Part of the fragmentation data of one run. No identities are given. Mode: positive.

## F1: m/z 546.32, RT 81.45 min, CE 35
399.26; 100 / 417.15; 49 / 342.20; 25 / 314.19; 16 / 471.21; 5 / 528.32; 4

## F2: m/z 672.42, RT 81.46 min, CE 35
654.24; 100 / 330.95; 73 / 345.09; 54 / 640.37; 46 / 313.35; 44 / 492.82; 39 / 541.72; 28 / 654.92; 28 / 474.71; 24 / 489.10; 19 / 637.21; 18 / 653.06; 15 / 367.67; 14 / 560.00; 13 / 574.66; 11 / 627.09; 11 / 580.17; 11 / 466.38; 11

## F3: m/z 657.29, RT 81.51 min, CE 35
625.29; 100 / 624.59; 20 / 639.25; 7 / 317.15; 7

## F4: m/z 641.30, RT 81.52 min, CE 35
609.19; 100 / 504.15; 9 / 623.18; 7

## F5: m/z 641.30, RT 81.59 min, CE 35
609.20; 100 / 504.23; 8

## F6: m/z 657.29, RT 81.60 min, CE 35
625.18; 100 / 317.14; 6 / 639.39; 6

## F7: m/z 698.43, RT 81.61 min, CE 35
344.99; 100 / 346.15; 53 / 649.35; 35 / 680.55; 34 / 357.59; 32 / 456.28; 31 / 666.54; 28 / 591.32; 25 / 605.65; 24 / 460.59; 23 / 383.43; 22 / 250.82; 21 / 599.97; 20 / 622.14; 20 / 537.33; 17 / 588.32; 16 / 689.42; 16 / 330.87; 14

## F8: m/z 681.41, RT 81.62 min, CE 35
649.31; 100 / 329.14; 89 / 663.40; 22 / 650.09; 15 / 314.09; 13 / 635.33; 12 / 543.55; 12 / 583.57; 11 / 345.01; 10 / 532.97; 8 / 357.06; 8 / 664.85; 7 / 330.28; 6 / 403.29; 6 / 301.39; 6 / 519.21; 5 / 247.16; 5 / 439.43; 5

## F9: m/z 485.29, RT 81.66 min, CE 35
467.48; 100 / 425.04; 83 / 466.75; 73 / 449.30; 54 / 297.05; 51 / 279.11; 37 / 401.49; 37 / 207.09; 33 / 295.15; 28 / 470.43; 26 / 299.23; 24 / 273.44; 24 / 393.25; 18 / 469.08; 16 / 260.42; 15 / 441.51; 15 / 313.40; 15 / 356.01; 14

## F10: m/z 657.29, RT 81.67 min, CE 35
625.15; 100 / 639.28; 7 / 317.18; 7

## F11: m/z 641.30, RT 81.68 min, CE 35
609.29; 100 / 504.15; 9 / 623.22; 5

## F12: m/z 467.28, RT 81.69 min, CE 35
449.22; 100 / 326.27; 54 / 360.27; 14 / 325.26; 10 / 457.52; 8 / 436.91; 6 / 199.31; 6 / 323.45; 5 / 197.93; 5 / 374.33; 4 / 438.21; 4

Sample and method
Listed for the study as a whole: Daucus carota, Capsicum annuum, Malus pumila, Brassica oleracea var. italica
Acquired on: LTQ-FT (Thermo Fisher Scientific)
This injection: isolate: KDRI2022_SE62_KP013; organism: Spinacia oleracea; tissue: shoot
Project: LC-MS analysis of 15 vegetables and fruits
